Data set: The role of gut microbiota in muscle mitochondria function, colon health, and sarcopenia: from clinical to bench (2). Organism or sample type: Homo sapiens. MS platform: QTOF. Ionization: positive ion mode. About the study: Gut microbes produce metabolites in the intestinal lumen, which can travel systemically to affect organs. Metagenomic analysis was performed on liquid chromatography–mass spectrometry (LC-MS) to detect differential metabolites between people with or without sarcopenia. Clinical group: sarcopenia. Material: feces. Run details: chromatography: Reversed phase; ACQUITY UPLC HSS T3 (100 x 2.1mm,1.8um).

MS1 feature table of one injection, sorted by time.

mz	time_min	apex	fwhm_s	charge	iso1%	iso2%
272.186	2.38	2.9e2	4	-	-	-
78.023	2.38	2.3e2	2	-	-	-
283.107	2.39	5.2e2	2	-	-	-
197.079	2.39	5.1e2	3	-	-	-
156.978	2.39	2.9e2	9	-	-	-
234.115	2.40	1.0e3	3	-	-	-
146.117	2.40	7.1e2	8	-	-	-
253.153	2.40	4.7e2	2	-	-	-
259.939	2.40	4.3e2	22	-	-	-
241.106	2.40	3.7e2	6	-	-	-
254.186	2.40	3.5e2	2	-	-	-
130.087	2.40	2.9e2	4	-	-	-
127.075	2.40	5.1e2	7	-	-	-
139.075	2.40	4.9e2	8	-	-	-
141.090	2.40	4.1e2	6	-	-	-
155.070	2.40	3.7e2	6	-	-	-
109.064	2.40	3.4e2	4	-	-	-
241.154	2.41	1.2e3	3	-	-	-
382.222	2.41	6.9e2	2	-	-	-
169.086	2.41	5.9e2	7	-	-	-
197.117	2.41	3.5e2	6	-	-	-
191.022	2.41	3.0e2	9	-	-	-
182.081	2.41	2.4e2	4	-	-	-
257.185	2.42	1.1e3	3	-	-	-
91.055	2.42	4.3e2	4	-	-	-
69.515	2.42	2.6e2	3	-	-	-
119.073	2.43	5.2e2	2	-	-	-
118.066	2.43	4.7e2	2	-	-	-
240.142	2.43	4.3e2	2	-	-	-
112.039	2.44	9.0e2	3	-	-	-
213.043	2.44	3.7e2	2	-	-	-
347.066	2.45	9.5e2	3	-	-	-
69.034	2.45	8.8e2	3	-	-	-
520.170	2.45	8.4e2	2	-	-	-
278.097	2.45	7.5e2	3	-	-	-
118.534	2.45	7.0e2	2	-	-	-
332.102	2.45	5.5e2	3	-	-	-
124.008	2.45	5.5e2	2	-	-	-
180.101	2.45	5.4e2	3	-	-	-
521.176	2.45	4.8e2	2	-	-	-
288.053	2.45	4.7e2	2	-	-	-
313.107	2.45	4.0e2	2	-	-	-
289.212	2.46	7.9e2	4	-	-	-
345.130	2.47	1.2e3	2	-	-	-
113.030	2.48	1.3e3	3	-	-	-
107.967	2.48	3.3e2	3	-	-	-
67.054	2.48	2.8e2	3	-	-	-
227.175	2.49	8.5e2	3	-	-	-
259.116	2.49	6.9e2	2	-	-	-
241.105	2.49	6.7e2	12	-	-	-
90.055	2.49	3.7e2	2	-	-	-
170.154	2.50	4.6e2	2	-	-	-
98.962	2.50	3.9e2	12	-	-	-
295.164	2.50	3.6e2	4	-	-	-
278.234	2.50	3.2e2	2	-	-	-
130.087	2.50	3.1e2	3	-	-	-
223.095	2.50	2.9e2	3	-	-	-
224.092	2.50	7.5e2	3	-	-	-
312.180	2.50	5.4e2	3	-	-	-
210.113	2.50	4.2e2	2	-	-	-
192.138	2.51	7.8e2	5	-	-	-
136.076	2.51	6.4e2	3	-	-	-
412.279	2.51	6.2e2	3	-	-	-
167.002	2.51	5.8e2	2	-	-	-
182.080	2.52	5.3e2	6	-	-	-
178.086	2.52	4.5e2	2	-	-	-
165.022	2.52	4.4e2	2	-	-	-
189.050	2.52	3.7e2	3	-	-	-
259.997	2.52	3.7e2	2	-	-	-
338.968	2.52	2.3e2	3	-	-	-
118.086	2.53	1.0e3	3	-	-	-
258.217	2.53	7.5e2	5	-	-	-
258.018	2.53	7.0e2	3	-	-	-
101.060	2.53	5.7e2	3	-	-	-
188.073	2.53	4.4e2	2	-	-	-
183.032	2.53	4.3e2	2	-	-	-
191.026	2.53	4.2e2	4	-	-	-
212.065	2.53	3.1e2	2	-	-	-
273.126	2.54	4.8e2	2	-	-	-
104.108	2.54	4.7e2	3	-	-	-
142.123	2.54	3.9e2	3	-	-	-
136.062	2.54	3.6e2	9	-	-	-
182.115	2.55	5.2e2	2	-	-	-
197.080	2.55	4.8e2	12	-	-	-
79.055	2.55	4.0e2	11	-	-	-
115.955	2.55	3.1e2	7	-	-	-
91.015	2.55	2.9e2	3	-	-	-
190.050	2.55	8.5e2	4	-	-	-
263.141	2.55	5.9e2	5	-	-	-
93.070	2.55	3.9e2	10	-	-	-
83.050	2.55	2.9e2	11	-	-	-
183.101	2.56	8.5e2	9	-	-	-
120.080	2.56	6.1e2	3	-	-	-
264.159	2.56	4.3e2	2	-	-	-
114.066	2.56	3.6e2	5	-	-	-
107.086	2.56	2.7e2	12	-	-	-
184.144	2.57	1.3e3	4	-	-	-
228.123	2.57	1.2e3	4	-	-	-
153.066	2.57	7.7e2	2	-	-	-
93.045	2.57	7.1e2	3	-	-	-
